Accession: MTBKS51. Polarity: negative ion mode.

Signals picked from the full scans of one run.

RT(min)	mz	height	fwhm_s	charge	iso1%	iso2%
0.21	137.006	5.5e1	3	-	-	-
0.30	137.008	4.8e1	21	-	-	-
0.71	500.913	4.7e2	3	-	-	-
0.71	501.914	2.7e2	3	-	-	-
0.71	518.887	2.4e2	4	1	44	-
0.71	632.869	1.9e2	4	-	-	-
0.71	304.913	1.2e2	4	-	-	-
0.71	615.890	1.2e2	3	-	-	-
0.71	633.861	8.8e1	3	-	-	-
0.71	534.861	8.2e1	3	-	-	-
0.71	859.818	6.8e1	3	-	-	-
0.71	858.827	6.7e1	2	-	-	-
0.72	272.953	9.2e2	4	-	-	-
0.72	288.932	5.5e2	4	1	21	24
0.72	402.910	4.2e2	3	1	34	37
0.72	516.889	4.1e2	4	-	-	-
0.72	114.986	3.7e2	4	1	17	18
0.72	274.954	3.4e2	5	-	-	-
0.72	502.913	3.3e2	3	1	46	-
0.72	174.953	3.3e2	6	-	-	-
0.72	273.957	3.3e2	4	-	-	-
0.72	386.934	3.0e2	4	-	-	-
0.72	532.870	1.9e2	4	-	-	-
0.72	616.888	1.6e2	3	-	-	-
0.72	646.844	1.4e2	3	1	52	68
0.72	744.846	1.4e2	3	-	-	-
0.72	762.825	1.2e2	4	-	-	-
0.72	760.826	1.0e2	3	-	-	-
0.72	533.867	8.9e1	3	-	-	-
0.72	617.884	8.9e1	2	-	-	-
0.72	874.807	7.7e1	3	-	-	-
0.72	747.846	7.6e1	3	-	-	-
0.72	876.806	7.5e1	3	-	-	-
0.72	634.853	7.0e1	5	-	-	-
0.72	731.869	6.7e1	2	-	-	-
0.72	146.961	5.9e1	3	-	-	-
0.72	861.827	5.6e1	2	-	-	-
0.72	662.820	5.4e1	3	-	-	-
0.72	428.911	5.2e1	3	-	-	-
0.72	990.773	5.1e1	3	-	-	-
0.73	418.888	1.4e2	4	1	27	28
0.73	745.844	1.1e2	3	-	-	-
0.73	504.902	9.0e1	3	-	-	-
0.74	748.828	6.1e1	4	-	-	-
0.75	442.881	1.5e2	3	-	-	-
0.76	158.974	8.3e2	6	-	-	-
0.76	160.976	1.8e2	5	-	-	-
0.76	159.978	1.8e2	5	-	-	-
0.77	242.936	8.2e2	2	1	19	-
0.77	326.898	6.4e2	2	-	-	-
0.77	328.896	2.2e2	2	-	-	-
0.77	578.776	1.7e2	2	-	-	-
0.77	746.695	1.2e2	2	-	-	-
0.77	145.930	5.6e1	3	-	-	-
0.78	380.838	1.1e3	3	1	7	34
0.78	548.758	9.7e2	3	-	-	-
0.78	464.798	8.9e2	3	-	-	-
0.78	632.718	8.2e2	3	-	-	-
0.78	800.639	7.4e2	3	-	-	-
0.78	716.678	6.8e2	3	-	-	-
0.78	550.757	4.7e2	3	-	-	-
0.78	884.601	4.7e2	4	-	-	-
0.78	718.677	4.4e2	3	-	-	-
0.78	634.718	4.3e2	2	-	-	-
0.78	886.601	3.9e2	2	-	-	-
0.78	968.561	3.8e2	3	-	-	-
0.78	466.797	3.5e2	3	-	-	-
0.78	1054.526	3.3e2	3	-	-	-
0.78	1222.447	3.0e2	2	-	-	-
0.78	1052.522	3.0e2	3	-	-	-
0.78	1474.330	1.7e2	3	-	-	-
0.78	1642.246	1.4e2	2	-	-	-
0.78	1472.330	1.3e2	4	-	-	-
0.78	1388.363	1.3e2	3	-	-	-
0.78	280.907	1.1e2	3	-	-	-
0.78	636.719	1.1e2	2	-	-	-
0.78	532.785	1.0e2	3	-	-	-
0.78	552.757	9.4e1	3	-	-	-
0.78	1433.332	7.1e1	3	-	-	-
0.79	296.877	1.4e3	4	1	6	27
0.79	212.918	4.9e2	4	-	-	-
0.79	130.957	2.6e2	4	-	-	-
0.79	112.984	1.5e2	4	-	-	-
0.79	214.918	9.5e1	4	-	-	-
0.79	468.798	5.1e1	2	-	-	-
0.79	890.557	7.7e2	2	-	-	-
0.79	808.593	7.5e2	2	-	-	-
0.79	638.673	7.4e2	2	-	-	-
0.79	470.756	6.8e2	2	-	-	-
0.79	554.715	6.0e2	3	-	-	-
0.79	810.595	2.4e2	2	-	-	-
0.79	1310.368	2.1e2	2	-	-	-
0.79	129.962	8.1e1	3	-	-	-
0.80	128.956	2.9e3	4	-	-	-
0.80	896.518	3.3e2	3	-	-	-
0.80	388.795	2.3e2	2	-	-	-
0.80	424.985	9.8e1	3	-	-	-
0.80	1100.464	8.2e1	4	-	-	-
0.81	173.103	3.1e2	4	-	-	-
0.82	257.064	3.0e2	2	-	-	-
0.82	131.081	1.7e2	5	-	-	-
0.83	131.043	7.5e2	2	-	-	-
0.83	104.033	5.3e2	2	-	-	-
0.83	114.019	6.8e1	3	-	-	-
0.84	110.898	3.7e2	2	-	-	-
0.85	162.935	2.2e3	2	-	-	-
0.85	245.041	2.7e2	4	-	-	-
0.85	164.937	2.2e2	2	-	-	-
0.85	195.048	1.2e2	3	-	-	-
0.85	364.839	2.4e2	2	-	-	-
0.85	538.719	1.5e2	2	-	-	-
0.85	399.822	1.2e2	3	-	-	-
0.85	437.769	1.1e2	2	-	-	-
0.85	500.773	7.3e1	2	-	-	-
0.85	434.800	5.2e1	3	-	-	-
0.86	465.790	7.4e1	2	-	-	-
0.86	259.022	6.5e1	3	-	-	-
0.86	102.054	5.8e1	4	-	-	-
0.87	128.033	8.6e1	5	-	-	-
0.87	165.038	6.4e1	4	-	-	-
0.87	107.992	5.6e1	5	-	-	-
0.90	602.998	1.4e2	6	-	-	-
0.90	513.117	6.4e1	3	-	-	-
0.90	126.904	7.4e1	3	-	-	-
0.90	478.138	7.2e1	3	-	-	-
0.90	738.906	5.4e1	4	-	-	-
0.92	565.040	4.9e2	15	-	-	-
0.92	316.738	1.8e2	4	-	-	-
0.93	262.055	3.2e2	2	-	-	-
0.93	197.915	2.0e2	5	-	-	-
0.93	606.058	1.9e2	5	-	-	-
0.93	267.070	1.2e2	2	-	-	-
0.93	363.003	8.2e1	2	-	-	-
0.93	318.736	8.0e1	6	-	-	-
0.93	710.924	7.9e1	4	-	-	-
0.94	917.112	2.4e2	3	-	-	-
0.94	1504.364	2.4e2	2	-	-	-
0.94	920.094	1.8e2	4	-	-	-
0.94	1262.211	1.3e2	3	-	-	-
0.94	135.921	8.0e1	4	-	-	-
0.94	919.112	7.7e1	3	-	-	-
0.94	469.017	5.8e1	3	-	-	-
0.94	194.932	5.2e1	3	-	-	-
0.95	341.098	1.5e3	3	-	-	-
0.95	601.124	8.1e2	2	1	25	-
0.95	1161.250	7.9e2	2	1	47	29
0.95	566.147	7.6e2	2	-	-	-
0.95	242.074	6.6e2	2	-	-	-
0.95	683.214	6.2e2	2	-	-	-
0.95	440.079	5.5e2	2	-	-	-
0.95	819.135	5.1e2	3	-	-	-
0.95	175.021	4.7e2	3	-	-	-
0.95	379.078	4.0e2	3	-	-	-
0.95	337.073	3.9e2	3	-	-	-
0.95	782.194	3.9e2	2	-	-	-
0.95	209.062	3.3e2	3	-	-	-
0.95	764.133	3.2e2	2	-	-	-
0.95	423.023	3.0e2	3	-	-	-
0.95	424.018	2.7e2	2	-	-	-
0.95	342.110	2.6e2	3	-	-	-
0.95	575.002	2.3e2	5	1	20	-
0.95	179.054	2.2e2	3	-	-	-
0.95	503.155	2.0e2	3	-	-	-
0.95	376.036	2.0e2	3	-	-	-
0.95	323.027	1.9e2	3	-	-	-
0.95	378.084	1.8e2	3	-	-	-
0.95	622.141	1.7e2	2	-	-	-
0.95	261.071	1.6e2	5	-	-	-
0.95	189.002	1.6e2	2	-	-	-
0.95	531.116	1.4e2	2	-	-	-
0.95	113.031	1.1e2	2	-	-	-
0.95	551.171	1.0e2	2	-	-	-
0.95	945.112	9.2e1	3	-	-	-
0.95	346.050	9.0e1	2	-	-	-
0.95	736.128	7.9e1	3	-	-	-
0.95	981.199	7.8e1	2	-	-	-
0.95	280.029	7.2e1	3	-	-	-
0.96	404.097	9.6e2	3	1	29	-
0.96	540.045	2.5e2	3	-	-	-
0.96	115.002	1.6e2	7	-	-	-
0.96	760.065	9.7e1	3	-	-	-
0.96	557.940	9.3e1	4	-	-	-
0.96	1005.200	7.8e1	2	-	-	-
0.96	535.034	6.5e1	8	-	-	-
0.96	491.987	5.5e1	3	-	-	-
0.96	577.985	7.8e1	5	-	-	-
0.96	956.069	5.0e1	3	-	-	-
0.97	678.927	5.4e1	2	-	-	-
0.98	133.012	1.4e2	9	-	-	-
1.01	232.886	1.7e2	7	-	-	-
1.01	612.948	8.2e1	5	-	-	-
1.01	566.043	9.5e1	11	1	43	-
1.03	738.914	4.9e1	5	-	-	-
1.04	535.029	5.8e1	6	-	-	-
1.06	323.023	4.9e1	4	-	-	-
1.07	606.068	5.4e1	6	1	36	-
1.07	342.103	5.1e1	5	-	-	-
1.09	142.996	4.9e1	18	-	-	-
1.16	503.154	1.1e2	7	-	-	-
1.18	493.946	1.1e2	12	-	-	-
